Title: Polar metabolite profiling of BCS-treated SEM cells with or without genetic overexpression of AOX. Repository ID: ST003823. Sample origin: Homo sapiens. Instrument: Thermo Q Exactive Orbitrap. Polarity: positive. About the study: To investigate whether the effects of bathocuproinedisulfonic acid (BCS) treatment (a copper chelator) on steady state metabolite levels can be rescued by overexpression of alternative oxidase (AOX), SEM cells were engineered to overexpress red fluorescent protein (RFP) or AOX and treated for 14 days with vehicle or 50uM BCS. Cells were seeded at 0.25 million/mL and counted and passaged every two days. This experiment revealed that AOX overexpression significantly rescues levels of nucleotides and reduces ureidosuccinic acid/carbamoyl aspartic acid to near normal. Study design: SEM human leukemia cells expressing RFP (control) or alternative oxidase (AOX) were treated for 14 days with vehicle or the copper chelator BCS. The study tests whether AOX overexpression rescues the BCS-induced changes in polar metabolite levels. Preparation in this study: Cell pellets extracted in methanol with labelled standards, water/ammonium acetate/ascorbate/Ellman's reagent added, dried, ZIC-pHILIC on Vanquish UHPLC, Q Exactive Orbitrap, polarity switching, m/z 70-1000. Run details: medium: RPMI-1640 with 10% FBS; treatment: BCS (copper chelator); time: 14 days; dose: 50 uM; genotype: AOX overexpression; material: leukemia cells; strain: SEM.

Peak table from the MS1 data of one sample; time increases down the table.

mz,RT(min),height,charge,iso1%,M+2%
319.062,8.34,8.4e4,-,-,-
190.071,8.34,7.2e4,-,-,-
303.067,8.34,6.6e4,-,-,-
268.102,8.34,6.6e4,-,-,-
187.096,8.34,6.2e4,-,-,-
273.069,8.34,6.2e4,-,-,-
347.056,8.34,5.6e4,-,-,-
410.071,8.37,3.5e5,-,-,-
246.000,8.37,2.8e5,-,-,-
230.006,8.37,2.1e5,-,-,-
134.081,8.37,1.8e5,-,-,-
406.130,8.37,1.5e5,-,-,-
203.052,8.37,1.2e5,-,-,-
367.091,8.37,1.1e5,-,-,-
174.997,8.37,9.3e4,-,-,-
284.196,8.37,7.5e4,-,-,-
174.087,8.37,7.1e4,-,-,-
231.145,8.37,6.7e4,-,-,-
236.149,8.37,6.6e4,-,-,-
409.075,8.37,6.5e4,-,-,-
472.237,8.37,4.0e4,-,-,-
236.997,8.39,7.6e4,-,-,-
368.970,8.39,5.4e4,-,-,-
258.109,8.42,3.1e5,-,-,-
192.086,8.42,1.5e5,-,-,-
146.081,8.42,9.4e4,-,-,-
236.014,8.42,5.4e4,-,-,-
666.128,8.47,1.4e5,1,29,-
261.120,8.47,5.6e4,-,-,-
314.083,8.49,2.2e5,-,-,-
322.105,8.49,7.3e4,-,-,-
291.068,8.49,6.7e4,-,-,-
179.127,8.49,4.0e4,-,-,-
235.080,8.49,3.4e4,-,-,-
247.139,8.52,3.6e5,1,9,-
141.999,8.52,1.9e5,-,-,-
185.128,8.52,1.2e5,-,-,-
164.067,8.52,9.9e4,-,-,-
307.025,8.52,8.1e4,-,-,-
563.107,8.52,7.4e4,-,-,-
162.997,8.52,6.7e4,-,-,-
185.963,8.52,6.0e4,-,-,-
219.097,8.52,4.4e4,-,-,-
229.042,8.52,4.0e4,-,-,-
133.086,8.52,3.4e4,-,-,-
123.988,8.54,5.1e4,-,-,-
346.122,8.54,4.6e4,-,-,-
274.091,8.57,1.4e5,-,-,-
205.118,8.57,1.1e5,-,-,-
255.008,8.57,9.1e4,-,-,-
187.107,8.57,7.1e4,-,-,-
299.111,8.57,3.4e4,-,-,-
191.102,8.60,1.3e5,-,-,-
344.107,8.60,1.0e5,-,-,-
327.102,8.60,8.0e4,-,-,-
581.007,8.60,4.4e4,-,-,-
198.043,8.60,4.2e4,-,-,-
326.252,8.60,3.5e4,-,-,-
212.149,8.60,3.4e4,-,-,-
332.093,8.62,1.8e5,-,-,-
292.102,8.62,1.2e5,-,-,-
311.107,8.62,1.0e5,-,-,-
252.143,8.62,4.5e4,-,-,-
188.128,8.62,4.2e4,-,-,-
358.195,8.62,4.1e4,-,-,-
189.123,8.62,3.6e4,-,-,-
293.083,8.62,3.4e4,-,-,-
310.112,8.65,2.5e5,-,-,-
196.063,8.65,1.5e5,-,-,-
124.072,8.65,1.2e5,-,-,-
120.069,8.65,6.4e4,-,-,-
279.179,8.65,5.2e4,-,-,-
316.117,8.65,4.8e4,-,-,-
186.148,8.65,3.6e4,-,-,-
196.073,8.67,1.4e5,-,-,-
401.212,8.67,8.2e4,-,-,-
176.139,8.67,6.7e4,-,-,-
722.503,8.67,6.4e4,-,-,-
179.063,8.67,5.2e4,-,-,-
179.037,8.67,4.5e4,-,-,-
237.195,8.67,4.5e4,-,-,-
89.079,8.67,4.1e4,-,-,-
156.987,8.67,4.0e4,-,-,-
207.123,8.67,3.9e4,-,-,-
101.071,8.67,3.2e4,-,-,-
114.055,8.70,3.8e5,-,-,-
211.018,8.70,1.1e5,-,-,-
157.073,8.70,1.1e5,-,-,-
125.071,8.70,1.1e5,-,-,-
256.175,8.70,7.6e4,-,-,-
234.982,8.70,5.6e4,-,-,-
165.051,8.70,5.0e4,-,-,-
165.113,8.70,4.2e4,-,-,-
219.133,8.70,4.2e4,-,-,-
370.985,8.70,4.1e4,-,-,-
312.113,8.70,3.9e4,-,-,-
199.133,8.70,3.9e4,-,-,-
125.038,8.70,3.7e4,-,-,-
98.096,8.70,3.3e4,-,-,-
760.211,8.70,3.3e4,-,-,-
